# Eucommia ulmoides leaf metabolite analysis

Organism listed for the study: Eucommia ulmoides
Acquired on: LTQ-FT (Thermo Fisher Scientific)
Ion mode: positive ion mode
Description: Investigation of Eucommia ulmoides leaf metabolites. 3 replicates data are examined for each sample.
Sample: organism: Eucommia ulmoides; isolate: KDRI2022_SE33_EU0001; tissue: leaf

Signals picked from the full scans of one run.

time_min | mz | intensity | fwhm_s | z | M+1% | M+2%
44.78 | 786.465 | 1.9e5 | 15 | 1 | 37 | 10
44.93 | 904.529 | 1.5e5 | 14 | 1 | 60 | 19
44.93 | 909.484 | 1.1e5 | 12 | 1 | 53 | 16
44.97 | 532.348 | 2.3e5 | 12 | 1 | 38 | 3
44.97 | 537.304 | 1.0e5 | 12 | 1 | 47 | -
45.13 | 920.524 | 2.0e5 | 13 | 1 | 53 | 18
45.13 | 791.421 | 1.5e5 | 32 | 1 | 34 | 11
45.13 | 925.479 | 1.5e5 | 10 | 1 | 42 | 10
45.22 | 904.529 | 1.2e5 | 13 | 1 | 61 | 17
45.43 | 920.524 | 1.2e5 | 14 | 1 | 51 | 17
45.43 | 925.479 | 8.2e4 | 14 | 1 | 44 | -
45.49 | 888.534 | 1.3e5 | 26 | 1 | 53 | 15
45.61 | 872.539 | 1.1e5 | 29 | 1 | 50 | 13
45.61 | 376.038 | 8.3e4 | 20 | 1 | 16 | 84
45.64 | 877.494 | 1.3e5 | 31 | 1 | 45 | 11
45.77 | 773.410 | 1.7e5 | 13 | 1 | 58 | 12
45.77 | 768.454 | 1.2e5 | 11 | 1 | 51 | 13
46.02 | 773.410 | 1.2e5 | 10 | 1 | 56 | 16
46.05 | 1018.597 | 1.6e5 | 13 | 1 | 59 | -
46.05 | 1023.552 | 8.3e4 | 13 | 1 | 53 | -
46.18 | 1002.602 | 9.0e4 | 12 | 1 | 59 | 17
46.36 | 770.470 | 3.6e5 | 13 | 1 | 39 | 8
46.36 | 775.425 | 3.4e5 | 13 | 1 | 32 | 7
46.47 | 759.431 | 4.7e5 | 13 | 1 | 53 | 11
46.47 | 754.475 | 3.1e5 | 11 | 1 | 52 | 13
46.47 | 759.392 | 1.1e5 | 13 | 1 | 47 | -
46.47 | 719.437 | 1.1e5 | 11 | 1 | 59 | 15
46.47 | 759.417 | 1.0e5 | 13 | 1 | 47 | 19
46.47 | 557.384 | 9.9e4 | 11 | 1 | 32 | -
46.47 | 754.437 | 8.2e4 | 11 | 1 | 43 | -
46.64 | 773.410 | 2.1e5 | 10 | 1 | 57 | -
46.82 | 872.539 | 1.7e5 | 18 | 1 | 50 | 14
46.82 | 877.494 | 1.6e5 | 15 | 1 | 46 | 9
46.93 | 861.499 | 2.4e5 | 24 | 1 | 49 | 12
46.93 | 856.544 | 2.3e5 | 24 | 1 | 40 | 12
47.01 | 757.376 | 8.6e4 | 10 | 1 | 37 | 8
47.04 | 757.415 | 3.6e5 | 13 | 1 | 35 | 9
47.04 | 752.459 | 1.3e5 | 13 | 1 | 40 | 8
47.14 | 840.549 | 8.7e4 | 20 | 1 | 52 | 16
47.22 | 1123.680 | 2.2e5 | 710 | 1 | 68 | 25
47.22 | 845.504 | 1.1e5 | 20 | 1 | 58 | 18
47.41 | 859.484 | 1.5e5 | 34 | 1 | 56 | 6
47.64 | 843.489 | 2.0e5 | 27 | - | - | -
47.74 | 742.475 | 2.2e5 | 26 | 1 | 40 | 7
47.74 | 747.430 | 2.2e5 | 28 | 1 | 33 | 8
47.74 | 854.529 | 1.2e5 | 16 | 1 | 52 | 3
47.74 | 758.470 | 1.2e5 | 22 | 1 | 57 | 14
47.74 | 763.426 | 1.2e5 | 22 | 1 | 53 | 13
48.07 | 842.565 | 1.3e5 | 29 | 1 | 44 | 9
48.10 | 847.520 | 1.6e5 | 29 | 1 | 51 | 13
48.24 | 856.544 | 1.3e5 | 11 | 1 | 45 | 17
48.24 | 861.500 | 1.2e5 | 11 | 1 | 48 | 23
48.38 | 905.489 | 1.1e5 | 24 | 1 | 55 | 16
48.49 | 900.534 | 1.1e5 | 24 | 1 | 49 | 13
48.49 | 841.473 | 1.0e5 | 13 | 1 | 48 | -
48.60 | 840.549 | 1.6e5 | 15 | 1 | 62 | -
48.60 | 845.504 | 1.5e5 | 15 | 1 | 61 | 18
48.60 | 859.483 | 1.3e5 | 11 | 1 | 60 | 13
48.67 | 779.457 | 1.1e5 | 30 | - | - | -
48.87 | 841.473 | 1.3e5 | 11 | 1 | 46 | -
48.90 | 829.509 | 2.0e5 | 13 | 1 | 46 | 11
48.90 | 771.505 | 1.1e5 | 13 | 1 | 40 | 12
48.90 | 824.554 | 9.5e4 | 13 | 1 | 46 | 11
49.14 | 843.489 | 2.9e5 | 24 | 1 | 42 | 12
49.14 | 838.533 | 1.1e5 | 13 | 1 | 51 | 16
49.14 | 843.440 | 8.7e4 | 15 | 1 | 39 | 8
49.39 | 986.607 | 9.4e4 | 37 | 1 | 50 | 19
49.53 | 822.538 | 1.1e5 | 15 | 1 | 55 | 14
49.56 | 827.493 | 2.8e5 | 15 | 1 | 59 | 16
49.59 | 841.473 | 1.7e5 | 16 | 1 | 50 | 10
49.78 | 759.431 | 1.2e5 | 22 | 1 | 57 | 14
50.06 | 308.001 | 1.2e5 | 12 | - | - | -
50.06 | 309.998 | 1.0e5 | 16 | - | - | -
51.05 | 609.282 | 9.7e5 | 23 | - | - | -
51.05 | 810.418 | 3.4e5 | 61 | 2 | 85 | -
51.51 | 610.285 | 2.2e5 | 158 | - | - | -
51.51 | 609.257 | 1.2e5 | 175 | 1 | 43 | -
